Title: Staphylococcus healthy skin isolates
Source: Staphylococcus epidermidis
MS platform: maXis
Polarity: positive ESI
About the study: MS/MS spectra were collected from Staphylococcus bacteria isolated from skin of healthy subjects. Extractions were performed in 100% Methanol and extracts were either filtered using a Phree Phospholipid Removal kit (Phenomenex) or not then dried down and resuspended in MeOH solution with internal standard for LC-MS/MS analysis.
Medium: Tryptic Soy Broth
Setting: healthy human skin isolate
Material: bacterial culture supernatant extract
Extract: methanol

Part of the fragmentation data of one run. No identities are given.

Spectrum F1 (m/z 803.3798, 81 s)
803.3746 : 100, 576.2827 : 9, 575.2951 : 8, 574.2615 : 6, 545.2845 : 6, 473.2468 : 13, 472.2394 : 32, 454.2328 : 11, 444.2534 : 15, 428.2463 : 6, 427.2166 : 7, 373.1609 : 8, 368.1464 : 6, 333.1511 : 14, 332.1486 : 26, 315.1394 : 7, 244.1817 : 7, 244.1295 : 35, 240.1360 : 8, 235.0985 : 10, 230.1515 : 8, 213.0892 : 7

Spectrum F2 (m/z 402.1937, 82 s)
400.2411 : 52, 374.1669 : 27, 373.1813 : 40, 356.1464 : 23, 333.1511 : 48, 332.1458 : 99, 314.1345 : 48, 270.1857 : 46, 258.1399 : 24, 240.1373 : 32, 235.0915 : 80, 232.1322 : 28, 230.1242 : 29, 229.1175 : 32, 217.0824 : 31, 203.1407 : 24, 187.1083 : 29, 185.1273 : 25, 171.1150 : 24, 148.0623 : 100, 102.0539 : 59, 84.0829 : 30

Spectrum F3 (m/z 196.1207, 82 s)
196.1233 : 16, 175.1185 : 9, 169.1332 : 13, 164.0941 : 11, 147.1148 : 33, 130.1114 : 17, 124.0967 : 30, 120.0813 : 100, 112.0850 : 17, 103.0564 : 15, 102.0572 : 17, 98.0550 : 36, 95.0810 : 24

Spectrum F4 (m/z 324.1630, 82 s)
301.1228 : 11, 283.1395 : 15, 273.1353 : 24, 272.1360 : 100, 272.0887 : 15, 255.1138 : 10, 254.1274 : 14, 253.0483 : 10, 251.0951 : 10, 230.1492 : 13, 229.1573 : 38, 213.1234 : 29, 200.1522 : 14, 195.1158 : 17, 183.1510 : 26, 182.0469 : 14, 166.0645 : 22, 156.0870 : 13, 155.0688 : 9, 152.0534 : 10, 133.0593 : 10, 86.0975 : 9

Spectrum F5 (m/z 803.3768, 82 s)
803.3759 : 100, 583.3229 : 9, 582.3436 : 6, 574.3024 : 5, 508.2925 : 5, 486.2553 : 7, 473.2374 : 7, 472.2396 : 19, 444.2448 : 30, 443.2682 : 6, 442.2697 : 6, 428.2443 : 8, 373.1719 : 12, 348.1546 : 9, 332.1505 : 8, 266.1302 : 6, 258.1348 : 6, 256.1638 : 6, 244.1294 : 33, 229.1581 : 6, 215.1341 : 6, 177.0927 : 6

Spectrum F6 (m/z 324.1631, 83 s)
301.1595 : 31, 292.1647 : 11, 273.1393 : 21, 272.1353 : 100, 270.0945 : 11, 255.1082 : 17, 244.1639 : 11, 239.9958 : 9, 229.1508 : 69, 227.1195 : 14, 224.1148 : 9, 223.0999 : 10, 213.0933 : 12, 208.1106 : 10, 185.1635 : 11, 184.1179 : 15, 183.1503 : 40, 183.1204 : 13, 157.1063 : 12, 156.0868 : 17, 104.0524 : 11, 102.0572 : 14

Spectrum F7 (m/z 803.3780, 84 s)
803.3746 : 100, 582.3329 : 14, 576.2997 : 6, 575.2906 : 12, 574.2913 : 11, 545.2567 : 9, 472.2460 : 25, 445.2499 : 7, 445.2031 : 11, 444.2492 : 24, 402.1847 : 10, 373.1763 : 6, 356.1426 : 9, 355.1591 : 16, 332.1409 : 8, 316.1746 : 7, 261.1324 : 7, 244.1651 : 7, 244.1295 : 55, 243.1001 : 7, 240.1311 : 7, 235.0926 : 8

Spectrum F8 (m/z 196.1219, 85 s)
191.8675 : 10, 187.1593 : 4, 169.1420 : 12, 154.0717 : 12, 147.0945 : 12, 130.0924 : 11, 129.0996 : 8, 120.0824 : 100, 120.0499 : 22, 105.0344 : 19, 103.0558 : 34, 102.1111 : 12, 99.0618 : 3, 93.0703 : 12

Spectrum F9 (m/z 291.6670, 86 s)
283.1528 : 81, 275.1534 : 28, 260.1487 : 50, 254.1506 : 31, 249.1737 : 15, 247.1573 : 51, 240.1337 : 72, 240.1041 : 54, 221.1770 : 31, 219.1602 : 74, 216.1491 : 22, 215.1403 : 100, 212.1032 : 26, 195.0757 : 14, 169.1378 : 21, 166.0924 : 14, 139.1250 : 14, 130.1054 : 18, 129.1020 : 54, 129.0666 : 29, 118.0855 : 58, 84.0441 : 16

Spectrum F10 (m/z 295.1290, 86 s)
295.1326 : 100, 293.1611 : 71, 293.0889 : 7, 278.1067 : 19, 277.1248 : 7, 275.1518 : 14, 248.1562 : 11, 247.1546 : 31, 221.1797 : 9, 220.1691 : 11, 219.1612 : 41, 202.0842 : 12, 201.1028 : 7, 192.1034 : 8, 187.1055 : 15, 187.0868 : 10, 186.0826 : 12, 166.0885 : 58, 166.0613 : 15, 162.0899 : 11, 120.0807 : 31, 86.0989 : 13

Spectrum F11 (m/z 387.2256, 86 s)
387.2289 : 17, 385.2294 : 13, 385.1727 : 7, 371.2051 : 10, 369.1710 : 6, 272.1632 : 10, 229.1623 : 7, 229.1098 : 5, 223.1131 : 7, 215.1424 : 8, 204.0921 : 6, 203.1037 : 100, 195.1124 : 6, 192.0452 : 5, 187.1094 : 21, 185.1330 : 8, 183.0798 : 5, 176.1286 : 5, 173.1228 : 5, 173.0960 : 7, 171.1091 : 6, 157.1354 : 5

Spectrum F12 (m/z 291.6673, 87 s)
283.1485 : 36, 254.1401 : 21, 247.1701 : 16, 247.1494 : 25, 247.1075 : 20, 241.1375 : 13, 240.1376 : 63, 240.1015 : 46, 225.1235 : 17, 221.1768 : 21, 219.1597 : 32, 215.1428 : 29, 215.1234 : 19, 201.1083 : 13, 195.1169 : 18, 195.0799 : 15, 129.1045 : 100, 129.0703 : 30, 119.0864 : 12, 118.0887 : 74, 106.0484 : 14, 84.0433 : 42

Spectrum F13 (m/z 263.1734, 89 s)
246.1001 : 10, 245.1757 : 12, 245.1590 : 15, 245.0969 : 38, 245.0586 : 8, 244.1643 : 65, 244.1201 : 9, 216.0862 : 6, 203.0881 : 12, 196.0793 : 8, 195.1069 : 8, 186.1385 : 8, 185.1296 : 55, 175.0845 : 16, 165.0851 : 8, 158.1353 : 8, 157.1323 : 100, 157.0858 : 7, 132.1061 : 7, 129.1004 : 13, 98.0580 : 7, 86.0948 : 17

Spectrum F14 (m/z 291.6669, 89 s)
283.1583 : 36, 283.1283 : 24, 253.1438 : 26, 251.1513 : 25, 250.0672 : 24, 247.1547 : 33, 247.1103 : 93, 241.1398 : 32, 241.1050 : 41, 240.1334 : 93, 240.0951 : 55, 236.1043 : 29, 227.1290 : 27, 226.1565 : 30, 216.1457 : 28, 215.1406 : 100, 212.1037 : 30, 201.0997 : 31, 129.1060 : 99, 129.0722 : 26, 118.0862 : 38, 102.0897 : 27

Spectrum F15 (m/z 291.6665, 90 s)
283.1566 : 84, 260.1482 : 60, 251.1601 : 37, 247.1503 : 37, 245.1531 : 49, 240.1350 : 45, 240.0953 : 67, 236.1539 : 35, 227.1177 : 53, 215.1372 : 57, 209.0797 : 37, 201.1041 : 62, 199.1377 : 100, 169.1359 : 34, 167.1157 : 36, 160.0378 : 35, 136.0607 : 56, 129.1044 : 93, 127.0585 : 42, 123.0449 : 34, 86.0216 : 41, 84.0441 : 36

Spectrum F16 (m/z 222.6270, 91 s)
213.1625 : 8, 213.0639 : 7, 211.1431 : 7, 202.1264 : 7, 201.1265 : 33, 196.1277 : 13, 184.0947 : 12, 173.1290 : 91, 166.1166 : 16, 147.0730 : 7, 142.1129 : 6, 131.0606 : 13, 130.0508 : 100, 129.0489 : 7, 128.1058 : 7, 115.0904 : 50, 115.0337 : 7, 102.0565 : 7, 101.0748 : 7, 99.0076 : 7, 88.0311 : 9, 84.0466 : 39

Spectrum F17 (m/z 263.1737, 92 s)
246.0938 : 14, 245.1755 : 15, 245.1267 : 10, 245.0898 : 29, 244.1642 : 95, 244.1114 : 10, 234.1199 : 6, 227.1636 : 6, 214.0957 : 6, 210.1095 : 6, 209.1315 : 11, 203.0797 : 17, 187.1096 : 8, 185.1308 : 45, 158.1351 : 8, 157.1337 : 100, 147.1171 : 8, 133.0312 : 8, 130.0822 : 7, 129.1043 : 13, 120.0819 : 10, 106.0541 : 6

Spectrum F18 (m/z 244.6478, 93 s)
229.1113 : 15, 227.1041 : 43, 226.1455 : 58, 218.1340 : 15, 217.1336 : 100, 212.0923 : 13, 204.0850 : 16, 201.1075 : 13, 199.1300 : 15, 198.1365 : 15, 197.1651 : 43, 165.1232 : 22, 147.0745 : 23, 134.0339 : 16, 130.0477 : 18, 129.1049 : 55, 126.0575 : 15, 123.0850 : 13, 121.0673 : 26, 120.0772 : 43, 102.0753 : 16, 84.0835 : 18

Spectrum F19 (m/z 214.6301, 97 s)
213.1198 : 7, 203.1318 : 4, 199.1094 : 8, 188.0762 : 5, 186.1287 : 7, 185.1253 : 19, 179.1297 : 4, 169.1236 : 6, 169.0979 : 6, 168.0944 : 9, 166.1233 : 7, 166.1026 : 4, 157.1320 : 16, 147.1182 : 5, 147.0756 : 11, 130.0510 : 100, 126.0517 : 5, 118.0865 : 5, 115.0888 : 23, 114.0625 : 5, 100.0835 : 6, 84.0404 : 10

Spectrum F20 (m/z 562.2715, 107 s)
562.2697 : 100, 560.2852 : 6, 457.2334 : 6, 429.2362 : 5, 414.2339 : 6, 358.1648 : 10, 344.1467 : 15, 331.1615 : 57, 316.1541 : 10, 313.1515 : 5, 312.1606 : 5, 249.0724 : 5, 245.0795 : 21, 244.1295 : 16, 242.1134 : 5, 234.1096 : 6, 233.1323 : 5, 219.1351 : 7, 217.0826 : 5, 215.1414 : 6, 215.1029 : 11, 185.0915 : 7

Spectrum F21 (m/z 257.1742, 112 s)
254.1629 : 21, 253.1668 : 29, 252.1622 : 21, 251.1512 : 80, 246.1879 : 33, 243.1288 : 22, 234.1248 : 23, 229.1520 : 22, 227.1068 : 21, 226.1689 : 35, 175.1181 : 21, 171.1126 : 47, 169.1329 : 36, 156.0812 : 21, 155.0925 : 21, 130.0838 : 39, 130.0516 : 27, 120.0766 : 21, 110.0740 : 34, 102.0522 : 29, 86.0938 : 100, 84.0441 : 40

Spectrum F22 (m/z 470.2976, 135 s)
470.2982 : 100, 468.2538 : 6, 367.2377 : 5, 357.2118 : 10, 339.2361 : 5, 302.1758 : 10, 268.1619 : 4, 260.1643 : 10, 245.1169 : 10, 244.1692 : 5, 244.1273 : 11, 229.1004 : 9, 217.1185 : 4, 211.1476 : 20, 197.1279 : 5, 185.1326 : 5, 185.0899 : 4, 184.1505 : 5, 183.1498 : 29, 181.0991 : 23, 169.1357 : 8, 147.0797 : 6

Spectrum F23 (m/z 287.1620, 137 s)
217.1331 : 3, 215.1310 : 4, 214.1299 : 36, 197.1038 : 6, 186.1357 : 7, 169.1091 : 10, 155.0824 : 3, 142.0979 : 2, 120.0818 : 6, 117.0723 : 3, 116.0716 : 100, 112.0899 : 5

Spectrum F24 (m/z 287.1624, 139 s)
279.1564 : 7, 267.1729 : 5, 217.1401 : 10, 214.1309 : 43, 213.1654 : 14, 198.0972 : 5, 197.1070 : 6, 192.0817 : 8, 187.1199 : 7, 186.1368 : 6, 175.1091 : 14, 172.1134 : 5, 155.0850 : 14, 129.1062 : 5, 127.0899 : 9, 126.0586 : 9, 120.0846 : 18, 117.0745 : 8, 116.0718 : 100, 112.0845 : 8, 106.0521 : 6, 86.0992 : 9

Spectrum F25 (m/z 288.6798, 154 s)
252.1515 : 6, 251.1510 : 40, 224.1585 : 2, 223.1564 : 13, 178.1344 : 6, 117.0757 : 6, 116.0714 : 100, 111.0762 : 2, 110.0724 : 32, 86.0985 : 5

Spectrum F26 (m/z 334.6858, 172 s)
326.1784 : 6, 309.1565 : 5, 285.1539 : 5, 264.1404 : 9, 261.1560 : 7, 230.1617 : 7, 229.1538 : 49, 229.1159 : 32, 213.1023 : 6, 212.1043 : 39, 212.0661 : 7, 202.1318 : 17, 201.1250 : 100, 196.0847 : 6, 195.0762 : 10, 184.1094 : 17, 183.1515 : 6, 183.1095 : 5, 174.1248 : 8, 156.1058 : 12, 143.1203 : 6, 141.1011 : 7

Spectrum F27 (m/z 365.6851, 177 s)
314.1664 : 24, 289.1263 : 23, 263.1511 : 29, 245.1209 : 72, 244.1664 : 77, 244.1158 : 28, 243.1235 : 58, 229.1563 : 46, 229.1332 : 38, 217.1312 : 87, 215.1351 : 34, 215.0723 : 34, 200.1186 : 36, 169.1316 : 26, 167.0836 : 66, 166.1033 : 24, 147.1126 : 33, 133.1071 : 23, 129.1056 : 36, 116.0709 : 100, 110.0788 : 23, 101.0785 : 23

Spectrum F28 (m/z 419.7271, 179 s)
399.1949 : 4, 376.1883 : 3, 371.2070 : 3, 365.2182 : 17, 338.2207 : 4, 337.2232 : 8, 285.1870 : 3, 263.1396 : 3, 253.1380 : 3, 252.1332 : 9, 246.1336 : 3, 245.1310 : 15, 240.1772 : 4, 232.1141 : 4, 231.1155 : 17, 230.1135 : 100, 229.1491 : 6, 217.1350 : 12, 213.0845 : 10, 183.1492 : 10, 155.0841 : 4, 133.0654 : 3

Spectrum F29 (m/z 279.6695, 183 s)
263.1422 : 34, 261.7663 : 8, 260.1221 : 15, 248.1805 : 11, 206.0759 : 10, 199.1451 : 60, 198.1277 : 8, 197.1054 : 11, 183.1323 : 16, 183.1142 : 9, 182.1174 : 18, 172.1547 : 12, 171.1548 : 60, 171.1254 : 13, 169.1311 : 11, 169.1218 : 9, 166.0874 : 43, 144.0890 : 9, 121.0840 : 11, 120.0797 : 100, 120.0613 : 16, 98.0501 : 13

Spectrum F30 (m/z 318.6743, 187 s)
299.2128 : 12, 286.1461 : 13, 284.1852 : 22, 284.1563 : 13, 261.1595 : 49, 261.1211 : 52, 245.1448 : 16, 239.1335 : 13, 234.1378 : 23, 233.1752 : 26, 233.1312 : 63, 233.1001 : 22, 199.0521 : 21, 198.0925 : 17, 196.0772 : 21, 168.0774 : 16, 159.0772 : 15, 136.0784 : 60, 121.0853 : 23, 120.0803 : 73, 116.0697 : 100, 86.0856 : 22

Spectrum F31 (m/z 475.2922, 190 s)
475.2882 : 36, 473.2720 : 18, 376.2377 : 4, 376.2175 : 4, 360.2294 : 6, 342.1948 : 4, 247.1503 : 5, 245.1859 : 5, 245.1252 : 8, 244.1289 : 8, 231.1655 : 4, 230.1558 : 13, 229.1555 : 100, 219.1498 : 8, 217.1330 : 10, 212.1445 : 5, 199.0829 : 10, 197.1272 : 7, 183.1501 : 15, 169.1368 : 4, 120.0741 : 5, 116.0735 : 8

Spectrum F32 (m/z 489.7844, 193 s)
454.2353 : 4, 453.2433 : 15, 425.2533 : 5, 341.1607 : 4, 340.1599 : 34, 328.2036 : 5, 327.2119 : 16, 326.2080 : 100, 312.1748 : 4, 295.1427 : 4, 263.1421 : 6, 244.1306 : 5, 230.1598 : 9, 229.1543 : 61, 227.1210 : 4, 226.1186 : 16, 226.0869 : 4, 201.1246 : 11, 198.1271 : 7, 174.1319 : 3, 173.1291 : 32, 116.0736 : 10

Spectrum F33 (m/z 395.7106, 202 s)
371.2143 : 9, 330.1624 : 14, 318.1500 : 17, 302.1544 : 11, 290.1489 : 16, 262.1275 : 14, 261.1254 : 30, 252.1180 : 10, 246.1369 : 9, 245.1295 : 49, 233.1293 : 31, 230.1598 : 29, 229.1544 : 100, 218.1371 : 10, 217.1340 : 26, 199.1144 : 10, 197.1207 : 9, 155.0767 : 12, 136.0764 : 30, 132.1019 : 9, 120.0821 : 17, 86.0964 : 12

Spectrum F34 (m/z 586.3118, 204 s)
367.2251 : 9, 365.2164 : 26, 360.1972 : 14, 338.2323 : 10, 337.2202 : 20, 326.2049 : 10, 302.1464 : 11, 301.1526 : 74, 284.1167 : 12, 263.1396 : 19, 252.1374 : 10, 245.1297 : 24, 235.1422 : 20, 231.1086 : 13, 230.1149 : 100, 229.1551 : 47, 217.1322 : 20, 215.1395 : 12, 213.0812 : 10, 183.1533 : 13, 120.0803 : 11, 116.0741 : 9

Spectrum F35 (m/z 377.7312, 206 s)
376.2288 : 9, 360.1862 : 14, 326.2079 : 9, 297.2009 : 22, 296.1963 : 35, 291.1492 : 19, 290.1367 : 32, 282.1809 : 11, 263.1381 : 19, 254.2014 : 13, 245.1261 : 10, 230.1675 : 20, 229.1552 : 100, 217.1310 : 17, 208.1450 : 10, 198.1281 : 11, 197.1269 : 19, 197.1029 : 15, 195.1480 : 10, 187.1007 : 8, 183.1502 : 24, 169.1334 : 19

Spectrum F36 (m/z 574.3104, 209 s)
572.3145 : 5, 360.2260 : 7, 328.2212 : 12, 326.2081 : 4, 297.1705 : 4, 267.1030 : 4, 263.1411 : 4, 247.1454 : 15, 245.1175 : 8, 244.1293 : 6, 230.1080 : 6, 229.1545 : 16, 229.1184 : 4, 219.1496 : 17, 216.1464 : 12, 215.1395 : 100, 199.1446 : 6, 195.1170 : 8, 187.1069 : 18, 183.1516 : 6, 117.0766 : 4, 116.0708 : 41

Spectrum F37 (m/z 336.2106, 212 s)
314.1953 : 12, 314.1470 : 10, 300.1200 : 8, 296.1631 : 11, 294.1833 : 17, 279.1740 : 9, 245.1302 : 8, 227.1308 : 8, 217.1317 : 24, 199.1436 : 43, 198.1152 : 8, 197.1243 : 11, 195.1156 : 21, 180.1044 : 13, 171.1482 : 35, 167.1175 : 12, 166.0853 : 11, 132.1012 : 100, 126.0563 : 19, 121.0886 : 16, 120.0805 : 83, 86.0976 : 53

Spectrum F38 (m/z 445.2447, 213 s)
400.2002 : 5, 399.1986 : 21, 384.2325 : 15, 383.2268 : 79, 360.1955 : 11, 337.2240 : 7, 302.1433 : 5, 286.1761 : 44, 264.1440 : 11, 263.1389 : 86, 246.1318 : 7, 245.1270 : 55, 240.1704 : 5, 236.1486 : 12, 235.1441 : 100, 230.1553 : 12, 229.1544 : 87, 218.1401 : 9, 217.1329 : 31, 155.0814 : 10, 137.0781 : 6, 136.0772 : 34

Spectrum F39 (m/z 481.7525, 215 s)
479.2724 : 18, 471.2112 : 20, 399.2195 : 17, 334.1785 : 16, 308.2002 : 18, 298.1604 : 25, 268.1689 : 30, 247.1530 : 20, 245.1276 : 32, 244.1338 : 41, 230.1604 : 18, 229.1542 : 69, 227.1088 : 19, 223.1097 : 81, 217.1324 : 17, 215.1385 : 37, 211.1406 : 16, 171.1144 : 28, 156.0793 : 22, 154.0962 : 16, 120.0817 : 100, 116.0715 : 57

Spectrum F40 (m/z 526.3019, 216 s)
526.3035 : 100, 524.2736 : 26, 413.2083 : 11, 395.2313 : 34, 312.1721 : 21, 284.1758 : 11, 263.1407 : 10, 255.1366 : 10, 244.1328 : 17, 229.1579 : 31, 229.1250 : 19, 227.1549 : 23, 227.1083 : 10, 216.1338 : 9, 215.1396 : 42, 201.1206 : 8, 197.1318 : 9, 183.1532 : 8, 172.0885 : 14, 171.0895 : 14, 116.0687 : 23, 110.0726 : 8

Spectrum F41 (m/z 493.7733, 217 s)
480.2741 : 20, 371.2119 : 15, 365.2163 : 18, 337.2297 : 18, 314.1896 : 14, 279.1467 : 16, 268.1610 : 13, 263.1385 : 31, 257.0971 : 14, 245.1223 : 30, 244.1297 : 14, 235.1456 : 17, 230.1575 : 25, 229.1558 : 46, 220.1086 : 14, 217.1359 : 44, 215.1376 : 17, 213.0846 : 17, 183.1462 : 15, 155.0860 : 15, 136.0746 : 20, 116.0713 : 100

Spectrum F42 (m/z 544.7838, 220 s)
542.3442 : 13, 455.1856 : 15, 454.1909 : 15, 376.1715 : 18, 360.1917 : 13, 343.1767 : 17, 326.2079 : 19, 326.1893 : 13, 325.1559 : 13, 279.1239 : 11, 247.1586 : 11, 244.1342 : 17, 233.0928 : 12, 230.1593 : 19, 230.1139 : 12, 229.1549 : 99, 229.1167 : 22, 226.1215 : 11, 215.1374 : 12, 211.1113 : 42, 197.1254 : 12, 116.0713 : 100

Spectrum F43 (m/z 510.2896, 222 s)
510.2840 : 17, 397.2469 : 5, 397.2164 : 7, 396.2364 : 22, 395.2285 : 75, 367.2358 : 9, 338.2257 : 5, 283.1436 : 10, 282.1475 : 100, 282.1042 : 5, 280.1331 : 6, 254.1539 : 12, 247.1215 : 5, 245.1086 : 29, 235.1471 : 8, 229.1540 : 26, 227.1117 : 5, 197.1273 : 5, 194.0727 : 5, 185.1621 : 5, 171.1467 : 7, 116.0707 : 12

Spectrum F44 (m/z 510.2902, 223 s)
508.2780 : 11, 410.2122 : 15, 396.2346 : 29, 395.2264 : 89, 368.2213 : 11, 368.1542 : 12, 367.2371 : 15, 325.1885 : 21, 289.1535 : 13, 283.1512 : 23, 282.1466 : 100, 254.1537 : 20, 245.1360 : 16, 245.1136 : 12, 229.1580 : 59, 216.1040 : 12, 213.1617 : 26, 185.1550 : 20, 183.1478 : 27, 157.0904 : 11, 136.0768 : 13, 116.0712 : 25

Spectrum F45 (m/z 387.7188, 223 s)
302.1642 : 16, 302.1231 : 7, 296.0995 : 8, 285.1342 : 8, 260.1414 : 10, 257.1393 : 14, 245.1239 : 10, 244.1622 : 8, 244.1338 : 8, 231.1604 : 8, 230.1571 : 13, 229.1531 : 100, 229.1229 : 9, 228.9916 : 7, 227.1344 : 9, 216.1290 : 12, 215.1361 : 7, 186.0900 : 12, 154.1527 : 8, 130.0644 : 7, 127.0869 : 12, 120.0804 : 9

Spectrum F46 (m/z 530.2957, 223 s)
530.3014 : 40, 400.2234 : 8, 376.2108 : 9, 302.1487 : 15, 296.1693 : 8, 288.1187 : 10, 245.1161 : 21, 242.1441 : 8, 230.1637 : 16, 229.1553 : 100, 226.1195 : 10, 216.1438 : 8, 215.1325 : 14, 211.1483 : 9, 195.1110 : 12, 183.1401 : 8, 172.0849 : 9, 155.0772 : 12, 120.0833 : 16, 120.0612 : 9, 116.0714 : 16, 86.0993 : 7

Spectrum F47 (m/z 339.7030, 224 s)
325.2064 : 41, 324.1512 : 5, 309.1830 : 4, 296.1190 : 7, 295.1088 : 6, 280.1819 : 17, 244.1202 : 4, 240.0874 : 4, 237.1239 : 5, 229.1566 : 5, 223.0963 : 9, 223.0370 : 4, 213.1210 : 12, 213.0909 : 7, 212.1188 : 72, 212.0868 : 5, 207.1025 : 4, 198.1090 : 4, 195.0931 : 5, 185.1054 : 7, 116.0722 : 100, 105.0345 : 15

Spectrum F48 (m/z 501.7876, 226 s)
473.2641 : 10, 383.2334 : 30, 383.1794 : 7, 376.2256 : 11, 363.1050 : 8, 286.1794 : 20, 279.1653 : 11, 269.1561 : 8, 261.1298 : 12, 252.1339 : 8, 245.1187 : 9, 230.1617 : 12, 230.1071 : 8, 229.1528 : 100, 229.1017 : 9, 223.1528 : 8, 217.1377 : 12, 213.1605 : 19, 199.1852 : 8, 185.1691 : 14, 136.0783 : 9, 116.0765 : 14

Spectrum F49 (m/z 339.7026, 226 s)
327.1650 : 7, 326.2081 : 11, 325.2014 : 28, 325.1382 : 11, 230.0663 : 12, 229.1543 : 7, 223.0775 : 7, 213.1184 : 21, 212.1191 : 70, 212.0777 : 12, 197.1051 : 15, 185.1078 : 8, 183.1537 : 7, 183.1010 : 8, 177.0993 : 8, 175.0864 : 8, 169.0847 : 8, 158.0992 : 8, 147.0452 : 7, 117.0782 : 10, 116.0726 : 100, 86.0992 : 9

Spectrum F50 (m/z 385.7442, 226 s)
384.1741 : 50, 370.2108 : 23, 366.2593 : 21, 342.1797 : 43, 324.1410 : 27, 307.1695 : 25, 305.1651 : 21, 283.1472 : 28, 272.1567 : 28, 267.1218 : 24, 233.1827 : 24, 231.0717 : 30, 230.1505 : 22, 229.1554 : 56, 216.0982 : 21, 215.1385 : 34, 199.1468 : 32, 194.1219 : 22, 187.0869 : 21, 132.1008 : 100, 110.0754 : 27, 98.0608 : 31

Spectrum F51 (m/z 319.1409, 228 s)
319.1418 : 100, 317.0732 : 2, 301.0878 : 2, 278.1368 : 8, 277.1263 : 32, 259.0798 : 2, 233.1400 : 5, 232.2082 : 2, 231.1256 : 10, 222.0555 : 2, 221.0922 : 2, 213.1116 : 2, 206.1375 : 2, 205.0789 : 4, 203.1347 : 3, 187.0880 : 2, 186.1022 : 6, 165.1036 : 2, 164.0589 : 2, 163.0618 : 4, 146.0372 : 2, 146.0256 : 2

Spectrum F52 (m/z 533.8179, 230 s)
532.3055 : 68, 531.3026 : 32, 400.2548 : 23, 399.2488 : 31, 300.1978 : 20, 286.1747 : 44, 268.1688 : 37, 241.1549 : 21, 230.1586 : 28, 229.1575 : 62, 227.1048 : 22, 223.1143 : 24, 213.1582 : 30, 187.1100 : 36, 185.1652 : 22, 183.1472 : 28, 166.0879 : 41, 159.1101 : 34, 155.0841 : 22, 129.1045 : 20, 116.0723 : 100, 102.0607 : 25

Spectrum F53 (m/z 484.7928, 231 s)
477.4870 : 19, 473.2828 : 44, 397.2461 : 33, 374.2223 : 27, 340.1681 : 19, 304.1636 : 21, 298.1724 : 23, 296.1944 : 23, 279.1746 : 45, 271.1202 : 24, 267.0507 : 19, 263.1405 : 60, 245.1270 : 29, 244.1288 : 31, 229.1576 : 100, 227.0971 : 23, 195.1120 : 23, 187.0827 : 24, 171.1184 : 25, 132.1042 : 65, 105.0703 : 21, 86.0989 : 57

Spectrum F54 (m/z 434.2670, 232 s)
396.2764 : 16, 396.2451 : 13, 395.2642 : 90, 393.2751 : 12, 393.2368 : 14, 376.2227 : 16, 367.2697 : 20, 296.1990 : 100, 295.1871 : 13, 279.1743 : 25, 275.1864 : 14, 245.1241 : 16, 235.1678 : 17, 229.1637 : 20, 217.1317 : 14, 211.1461 : 12, 197.1290 : 79, 197.1009 : 12, 169.1334 : 50, 132.1006 : 86, 116.0620 : 14, 86.0989 : 21

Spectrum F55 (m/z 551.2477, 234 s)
551.2522 : 91, 438.1671 : 17, 428.2149 : 17, 420.1572 : 23, 399.1743 : 18, 379.1950 : 23, 326.1753 : 17, 261.1219 : 26, 251.1380 : 24, 245.1182 : 44, 244.1192 : 19, 230.1134 : 66, 229.1539 : 100, 228.1377 : 25, 226.1148 : 17, 217.1337 : 46, 215.1438 : 23, 197.1688 : 17, 187.0895 : 21, 185.1664 : 25, 183.1463 : 21, 116.0703 : 35

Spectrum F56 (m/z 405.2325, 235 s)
396.2239 : 12, 370.2206 : 15, 342.2202 : 22, 331.6727 : 22, 325.1953 : 12, 245.1359 : 12, 244.1304 : 100, 244.1056 : 19, 244.0477 : 11, 243.1488 : 15, 230.1219 : 10, 229.1325 : 16, 229.1141 : 14, 227.1021 : 23, 226.1239 : 17, 223.1411 : 11, 209.1658 : 11, 209.0967 : 11, 195.1510 : 18, 169.1341 : 17, 169.0526 : 14, 130.0674 : 12

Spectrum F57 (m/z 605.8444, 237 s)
604.2893 : 39, 603.3805 : 23, 583.3474 : 20, 428.2737 : 19, 423.2964 : 19, 360.1959 : 24, 313.1556 : 19, 312.2213 : 19, 287.1640 : 27, 266.1513 : 21, 250.0802 : 22, 245.1173 : 27, 244.1295 : 46, 230.1145 : 74, 229.1552 : 100, 227.1007 : 37, 217.1329 : 28, 213.1612 : 21, 197.1329 : 25, 187.1103 : 21, 172.1280 : 19, 84.0837 : 23

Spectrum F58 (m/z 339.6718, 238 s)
337.2072 : 9, 327.1435 : 9, 326.1398 : 14, 325.1418 : 100, 322.1690 : 10, 297.0098 : 9, 292.1286 : 9, 291.0547 : 9, 258.0677 : 68, 257.1058 : 11, 257.0785 : 9, 256.1123 : 10, 245.0770 : 9, 241.0550 : 10, 240.0565 : 14, 212.0539 : 8, 198.0993 : 9, 184.1506 : 13, 183.1532 : 16, 179.1195 : 11, 117.0715 : 12, 116.0732 : 55

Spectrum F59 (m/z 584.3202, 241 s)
584.3254 : 48, 470.2532 : 22, 469.2381 : 48, 441.2281 : 15, 360.1929 : 42, 356.1763 : 38, 344.1802 : 15, 327.2227 : 18, 326.2105 : 80, 326.1672 : 18, 262.9831 : 14, 259.1189 : 68, 247.0464 : 15, 231.1217 : 100, 230.1111 : 15, 229.1536 : 23, 227.1030 : 15, 213.1585 : 18, 211.1420 : 65, 197.1353 : 17, 183.1484 : 39, 116.0685 : 17

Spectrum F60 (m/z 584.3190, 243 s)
584.3228 : 17, 344.1815 : 100, 326.2079 : 36, 259.1125 : 23, 259.0810 : 18, 244.1332 : 27, 241.1483 : 25, 233.1695 : 18, 231.1233 : 18, 230.1148 : 30, 229.1486 : 42, 227.1053 : 17, 215.1416 : 31, 212.1529 : 17, 211.1485 : 21, 200.1384 : 19, 199.1109 : 28, 195.1101 : 29, 183.1575 : 21, 173.1002 : 23, 118.0869 : 21, 116.0725 : 23

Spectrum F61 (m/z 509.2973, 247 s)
496.1776 : 21, 480.2980 : 20, 399.1241 : 23, 395.2331 : 28, 394.2397 : 100, 282.1431 : 22, 281.1500 : 55, 281.1190 : 36, 276.1772 : 21, 273.1263 : 27, 254.1376 : 25, 252.1753 : 20, 245.1264 : 23, 244.1387 : 21, 236.0861 : 21, 229.1527 : 44, 215.1423 : 28, 204.1444 : 20, 199.1077 : 21, 183.1553 : 28, 180.1130 : 19, 116.0702 : 46

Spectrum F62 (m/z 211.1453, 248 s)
211.1467 : 100, 183.1507 : 8, 169.0570 : 2

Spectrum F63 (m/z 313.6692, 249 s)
302.1316 : 22, 301.1293 : 40, 295.2351 : 6, 278.2155 : 6, 277.2265 : 7, 275.1410 : 3, 274.1395 : 14, 273.1350 : 100, 255.1204 : 3, 215.0282 : 3, 211.1477 : 4, 206.0580 : 30, 205.0756 : 5, 200.1650 : 19, 188.0416 : 5, 183.1452 : 6, 178.0612 : 15, 161.0625 : 4, 153.1307 : 4, 116.0711 : 50, 110.0730 : 3, 86.0957 : 5
